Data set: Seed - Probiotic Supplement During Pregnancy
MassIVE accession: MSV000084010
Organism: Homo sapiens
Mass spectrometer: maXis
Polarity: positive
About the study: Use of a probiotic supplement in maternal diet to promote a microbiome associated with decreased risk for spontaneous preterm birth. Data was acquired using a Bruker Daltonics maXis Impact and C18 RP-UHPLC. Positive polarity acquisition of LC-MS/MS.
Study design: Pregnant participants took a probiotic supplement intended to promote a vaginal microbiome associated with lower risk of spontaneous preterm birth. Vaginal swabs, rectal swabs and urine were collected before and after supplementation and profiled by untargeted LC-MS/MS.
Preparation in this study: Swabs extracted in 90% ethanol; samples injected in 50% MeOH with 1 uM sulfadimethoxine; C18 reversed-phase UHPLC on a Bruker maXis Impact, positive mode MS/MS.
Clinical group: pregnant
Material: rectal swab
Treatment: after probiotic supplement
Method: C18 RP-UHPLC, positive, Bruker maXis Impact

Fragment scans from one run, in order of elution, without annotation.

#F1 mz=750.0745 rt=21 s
[
76.933   10%
126.056   7%
129.054   100%
539.999   5%
622.030   31%
623.029   5%
644.011   12%
645.018   8%
]

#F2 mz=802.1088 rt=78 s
[
181.085   100%
182.086   7%
183.100   44%
644.009   13%
]

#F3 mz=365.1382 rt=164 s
[
305.162   34%
306.161   6%
363.163   100%
365.137   22%
]

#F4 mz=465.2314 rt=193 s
[
237.105   3%
249.073   10%
393.212   6%
465.232   100%
]

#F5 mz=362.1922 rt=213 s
[
137.062   17%
161.069   17%
183.083   19%
227.056   21%
245.072   21%
347.188   15%
362.193   100%
]

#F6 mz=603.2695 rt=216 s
[
137.060   4%
149.061   5%
199.061   3%
207.068   4%
227.061   45%
228.067   6%
245.070   65%
246.074   5%
263.081   42%
264.088   6%
265.141   3%
307.152   12%
337.107   8%
415.165   100%
416.168   13%
417.169   5%
433.176   4%
441.155   7%
443.149   3%
]

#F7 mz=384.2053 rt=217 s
[
149.097   3%
161.063   3%
277.100   2%
365.191   3%
381.695   6%
382.197   7%
384.206   100%
]

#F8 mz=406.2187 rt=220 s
[
89.061   2%
133.088   4%
163.035   2%
189.047   2%
233.072   3%
381.697   3%
389.181   2%
391.210   2%
403.214   3%
406.218   100%
]

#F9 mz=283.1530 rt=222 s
[
109.102   6%
127.112   16%
184.172   100%
281.177   7%
283.154   27%
]

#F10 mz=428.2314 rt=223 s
[
89.061   1%
145.016   1%
177.114   1%
196.091   1%
232.073   3%
233.071   3%
277.097   2%
425.220   4%
425.722   3%
426.218   1%
428.231   100%
]

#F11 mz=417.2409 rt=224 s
[
89.062   14%
131.071   3%
133.088   11%
144.078   6%
167.073   3%
175.098   3%
177.115   7%
205.091   4%
205.133   7%
233.080   100%
233.118   13%
234.084   15%
234.120   4%
281.140   5%
]

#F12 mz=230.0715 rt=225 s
[
77.040   12%
100.993   8%
105.035   90%
106.039   6%
117.002   7%
145.019   12%
147.985   12%
149.061   29%
150.065   4%
160.993   100%
161.996   7%
163.029   6%
165.995   9%
179.003   74%
180.007   6%
184.005   4%
197.014   60%
198.018   4%
215.025   26%
]

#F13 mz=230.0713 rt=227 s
[
77.041   10%
100.994   8%
105.035   81%
106.038   6%
117.002   5%
119.003   3%
145.019   8%
147.984   9%
149.061   29%
160.993   100%
161.994   5%
163.030   7%
165.995   11%
179.003   77%
180.006   3%
184.007   6%
197.013   59%
198.019   4%
215.024   27%
216.027   3%
]

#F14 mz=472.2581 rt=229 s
[
133.087   2%
196.091   1%
218.095   1%
233.080   5%
234.084   1%
240.109   1%
247.089   1%
251.084   1%
259.088   1%
261.110   3%
262.112   2%
263.125   3%
265.140   2%
266.147   1%
267.121   2%
469.249   5%
469.747   4%
470.254   1%
472.258   100%
]

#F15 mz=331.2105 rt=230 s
[
147.124   3%
149.062   3%
220.990   2%
329.196   15%
331.211   100%
]

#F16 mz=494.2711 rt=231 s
[
89.063   1%
177.114   1%
233.079   1%
267.055   1%
277.093   1%
491.263   3%
491.764   1%
492.265   1%
494.271   100%
]

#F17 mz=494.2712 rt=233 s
[
89.061   2%
105.036   2%
219.055   2%
233.075   2%
234.087   2%
315.235   1%
491.257   1%
492.263   2%
494.270   100%
]

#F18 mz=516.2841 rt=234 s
[
89.063   1%
160.993   1%
233.075   1%
277.096   1%
305.138   2%
306.141   1%
333.062   3%
513.273   3%
513.773   1%
514.271   1%
516.283   100%
]

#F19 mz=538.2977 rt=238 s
[
89.064   4%
102.069   2%
124.083   4%
133.088   4%
146.095   2%
177.113   2%
233.076   4%
277.115   2%
405.153   1%
535.287   3%
535.796   2%
536.298   2%
538.296   100%
]

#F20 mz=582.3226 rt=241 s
[
133.088   1%
188.104   1%
365.137   1%
579.313   1%
579.817   1%
580.314   1%
582.322   100%
]

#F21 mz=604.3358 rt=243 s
[
89.062   1%
166.093   1%
188.102   1%
601.328   1%
601.828   1%
604.335   100%
]

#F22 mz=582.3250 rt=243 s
[
73.031   5%
80.058   5%
87.045   9%
89.062   49%
90.066   5%
102.069   19%
111.076   6%
124.084   13%
133.087   55%
134.092   15%
146.096   9%
155.104   13%
177.114   12%
371.108   7%
558.006   7%
579.820   5%
582.322   100%
]

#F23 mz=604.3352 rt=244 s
[
89.062   3%
133.088   7%
155.101   1%
177.114   3%
307.155   1%
393.192   1%
601.324   2%
601.819   1%
604.337   100%
]

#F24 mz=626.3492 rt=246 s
[
478.992   3%
540.010   3%
541.009   11%
622.028   4%
623.031   100%
624.034   28%
626.348   53%
]

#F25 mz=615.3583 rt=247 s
[
102.069   58%
133.086   100%
144.082   55%
233.074   81%
337.097   61%
349.200   94%
437.208   55%
]

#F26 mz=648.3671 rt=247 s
[
177.114   2%
233.083   2%
337.110   5%
338.120   1%
349.203   2%
645.364   3%
646.350   1%
648.367   100%
]

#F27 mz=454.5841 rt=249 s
[
160.993   26%
233.081   56%
342.102   31%
435.268   40%
451.264   36%
452.238   47%
452.275   100%
]

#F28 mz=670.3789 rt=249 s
[
133.093   2%
166.093   2%
177.114   3%
667.374   3%
667.877   3%
670.380   100%
]

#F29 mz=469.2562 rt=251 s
[
166.091   15%
233.079   25%
261.104   20%
263.085   15%
467.261   92%
469.253   100%
]

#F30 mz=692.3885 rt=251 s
[
124.083   2%
133.087   7%
177.114   2%
622.022   2%
689.375   2%
692.389   100%
]

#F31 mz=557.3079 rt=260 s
[
89.062   14%
124.081   11%
133.086   32%
144.078   9%
155.095   6%
177.114   13%
233.078   7%
313.181   6%
555.307   26%
557.308   100%
]

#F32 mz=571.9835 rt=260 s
[
133.088   7%
152.049   3%
177.110   3%
233.076   3%
365.137   4%
569.304   4%
569.978   13%
570.311   6%
571.982   100%
]

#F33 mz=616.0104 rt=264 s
[
89.062   23%
102.069   11%
124.083   20%
125.995   11%
133.088   67%
134.089   11%
144.078   10%
155.103   13%
166.092   15%
177.115   27%
289.948   10%
337.101   15%
351.146   9%
371.979   9%
393.971   10%
453.114   11%
475.993   17%
477.993   22%
525.281   9%
540.004   59%
558.024   19%
613.333   9%
614.326   12%
616.009   100%
]

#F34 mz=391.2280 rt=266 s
[
95.051   43%
100.972   61%
111.082   53%
125.095   71%
171.100   48%
195.114   64%
233.079   69%
233.118   47%
261.109   45%
373.201   48%
389.194   100%
]

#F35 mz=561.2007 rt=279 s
[
160.993   19%
179.004   21%
197.014   21%
215.026   11%
219.036   5%
255.057   3%
261.110   39%
262.114   11%
277.077   25%
278.080   4%
295.087   49%
296.093   6%
313.096   24%
314.099   3%
323.081   100%
324.084   16%
325.086   3%
341.092   36%
342.094   4%
]

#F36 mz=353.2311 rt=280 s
[
81.073   4%
153.025   3%
160.993   12%
179.004   7%
180.007   3%
181.049   3%
191.109   3%
195.097   4%
197.013   8%
215.024   5%
229.074   3%
247.090   3%
277.073   3%
335.217   4%
351.217   4%
353.230   100%
]

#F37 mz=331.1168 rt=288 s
[
93.071   4%
109.104   4%
221.051   4%
226.217   7%
249.189   5%
331.117   100%
]

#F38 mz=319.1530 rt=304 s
[
197.115   13%
319.153   100%
]

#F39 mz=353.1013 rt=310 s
[
160.991   28%
197.022   24%
335.274   25%
351.216   56%
353.099   100%
]

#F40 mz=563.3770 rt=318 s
[
261.110   1%
337.114   1%
561.340   5%
563.376   100%
]
